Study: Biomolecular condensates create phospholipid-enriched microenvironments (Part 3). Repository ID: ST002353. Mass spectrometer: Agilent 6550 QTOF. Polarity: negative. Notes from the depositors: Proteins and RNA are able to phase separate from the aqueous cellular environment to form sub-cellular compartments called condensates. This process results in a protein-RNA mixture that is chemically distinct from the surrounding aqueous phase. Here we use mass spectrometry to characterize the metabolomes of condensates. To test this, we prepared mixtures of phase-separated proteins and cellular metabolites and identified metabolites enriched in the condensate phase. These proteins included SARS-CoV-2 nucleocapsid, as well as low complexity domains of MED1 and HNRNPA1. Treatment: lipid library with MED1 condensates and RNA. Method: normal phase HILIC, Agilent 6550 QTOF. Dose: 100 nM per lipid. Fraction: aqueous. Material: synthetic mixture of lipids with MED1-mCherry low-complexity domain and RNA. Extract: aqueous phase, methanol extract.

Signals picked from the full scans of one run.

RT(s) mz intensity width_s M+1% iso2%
1576 172.030 6.9e3 38 - -
1576 101.006 6.2e3 29 - -
1577 280.044 7.6e3 22 - -
1578 351.038 9.2e3 15 - -
1578 259.079 8.1e3 53 - -
1578 202.999 8.1e3 42 - -
1579 157.089 1.2e4 111 - -
1579 368.215 8.0e3 64 - -
1579 173.081 7.2e3 41 - -
1580 145.038 1.9e4 12 - -
1580 115.076 1.1e4 110 - -
1580 143.035 7.6e3 49 - -
1580 376.987 7.1e3 34 - -
1580 213.149 6.8e3 41 - -
1580 444.110 6.5e3 4 - -
1581 249.185 1.0e4 87 - -
1581 289.031 8.6e3 43 - -
1581 87.009 8.6e3 47 - -
1581 216.068 6.8e3 13 - -
1582 75.009 1.3e4 126 - -
1582 308.194 9.2e3 77 - -
1582 113.989 9.1e3 68 - -
1582 187.096 8.9e3 60 - -
1582 255.124 7.3e3 30 - -
1583 308.999 9.4e3 81 - -
1583 100.012 8.8e3 43 - -
1583 103.039 7.7e3 33 - -
1583 243.152 7.4e3 25 - -
1583 204.033 7.2e3 21 - -
1584 145.042 2.2e4 18 - -
1584 237.035 2.1e4 6 - -
1584 335.045 1.4e4 157 - -
1585 132.036 1.1e4 74 - -
1585 287.037 9.1e3 16 - -
1585 158.940 8.3e3 62 - -
1586 328.084 9.8e3 68 - -
1586 180.991 9.4e3 104 - -
1586 249.034 8.4e3 49 - -
1587 303.054 1.4e4 133 - -
1587 159.939 1.3e4 163 - -
1587 188.025 1.3e4 162 - -
1587 208.032 7.7e3 45 - -
1588 340.009 1.5e4 166 - -
1588 347.004 9.0e3 54 - -
1588 252.005 8.8e3 10 - -
1588 281.041 8.6e3 29 - -
1588 343.006 6.6e3 9 - -
1589 34.968 7.4e3 32 - -
1589 212.137 6.6e3 9 - -
1590 288.034 1.1e4 72 - -
1590 227.164 7.1e3 42 - -
1591 633.186 1.4e4 119 - -
1591 955.224 9.1e3 51 - -
1592 326.992 1.1e4 39 - -
1592 230.988 8.2e3 68 - -
1593 280.041 8.0e3 16 - -
1594 102.006 8.8e3 43 - -
1594 407.090 7.7e3 30 - -
1595 933.243 1.3e4 118 - -
1595 231.049 1.2e4 72 - -
1595 161.020 8.2e3 61 - -
1597 237.054 3.4e4 5 - -
1598 339.017 8.2e3 44 - -
1599 211.098 7.4e3 19 - -
1600 192.016 1.5e4 8 - -
1600 367.176 7.4e3 10 - -
1601 197.023 9.8e3 95 - -
1602 205.025 8.5e3 12 - -
1603 235.096 8.0e3 20 - -
1603 254.995 7.6e3 6 - -
1604 142.995 9.8e3 77 - -
1604 154.063 9.3e3 79 - -
1606 158.940 8.0e3 5 - -
1606 179.016 7.3e3 11 - -
1608 950.158 8.3e3 15 - -
1610 187.063 9.1e3 62 - -
1612 237.053 3.6e4 62 - -
1612 205.021 8.2e3 13 - -
1612 445.106 8.2e3 51 - -
1613 193.010 1.7e4 10 - -
1615 192.034 2.3e4 29 - -
1616 176.999 9.8e3 9 - -
1616 203.000 8.6e3 21 - -
1617 406.095 8.4e3 62 - -
1618 192.016 1.6e4 14 - -
1619 295.156 1.2e4 117 - -
1620 463.117 8.7e3 63 - -
1621 294.984 1.2e4 116 - -
1621 628.140 9.7e3 65 - -
1621 308.194 8.5e3 6 - -
1622 341.009 1.2e4 132 - -
1622 223.013 1.0e4 67 - -
1622 351.044 9.5e3 49 - -
1622 248.040 8.6e3 72 - -
1622 316.043 8.4e3 20 - -
1623 464.115 8.6e3 61 - -
1624 326.994 1.2e4 41 - -
1624 196.026 9.5e3 83 - -
1625 421.105 9.5e3 68 - -
1628 279.160 1.0e4 89 - -
1629 387.083 7.9e3 8 - -
1630 205.025 9.5e3 24 - -
1630 347.003 8.0e3 8 - -
1631 115.040 8.5e3 15 - -
1633 141.092 1.2e4 104 - -
1633 465.112 9.6e3 10 - -
1634 192.016 1.6e4 9 - -
1635 132.036 1.0e4 8 - -
1635 142.994 9.4e3 8 - -
1636 416.199 9.7e3 16 - -
1636 249.185 9.5e3 4 - -
1640 407.090 9.8e3 10 - -
1640 431.091 9.3e3 78 - -
1640 421.105 9.2e3 13 - -
1640 355.026 8.7e3 19 - -
1640 202.999 8.6e3 10 - -
1642 145.014 1.0e4 12 - -
1643 226.993 1.4e4 157 - -
1644 309.035 1.2e4 93 - -
1645 192.016 1.7e4 13 - -
1645 132.036 1.0e4 13 - -
1645 288.034 9.9e3 9 - -
1645 950.158 9.5e3 11 - -
1646 636.085 1.0e4 83 - -
1648 275.056 1.1e4 103 - -
1649 192.034 2.4e4 13 - -
1649 153.014 1.2e4 105 - -
1649 231.050 1.2e4 54 - -
1658 628.139 9.2e3 15 - -
1659 192.030 2.3e4 18 - -
1660 209.154 1.1e4 107 - -
1663 237.035 2.0e4 9 - -
1663 207.010 1.1e4 105 - -
1664 636.085 1.1e4 20 - -
1665 407.090 9.8e3 9 - -
1666 120.035 1.4e4 183 - -
1666 197.023 1.1e4 15 - -
1667 237.059 3.5e4 9 - -
1668 1035.992 1.5e4 31 - -
1670 192.034 2.3e4 44 - -
1671 42.002 1.3e4 17 - -
1673 209.154 1.0e4 18 - -
1676 406.094 9.9e3 20 - -
1677 193.011 2.0e4 14 - -
1680 231.050 9.9e3 4 - -
1682 295.156 1.1e4 19 - -
1683 129.092 1.1e4 30 - -
1684 942.212 1.1e4 123 - -
1686 972.139 1.2e4 146 - -
1690 294.984 1.1e4 11 - -
1693 193.011 1.7e4 11 - -
1694 204.943 1.4e4 170 - -
1699 75.009 1.3e4 39 - -
1701 129.092 1.1e4 8 - -
1704 303.054 1.2e4 23 - -
1704 1035.992 1.1e4 15 - -
1705 289.248 1.4e4 13 - -
1706 326.993 1.1e4 13 - -
1707 407.089 1.1e4 7 - -
1711 131.071 1.5e4 182 - -
1713 297.006 1.3e4 13 - -
1716 193.010 1.7e4 13 - -
1718 349.056 1.2e4 9 - -
1719 192.031 2.2e4 14 - -
1720 429.211 1.2e4 19 - -
1721 257.139 1.2e4 172 - -
1722 159.066 1.3e4 9 - -
1725 120.035 1.1e4 11 - -
1732 303.054 1.3e4 13 - -
1733 972.139 1.1e4 11 - -
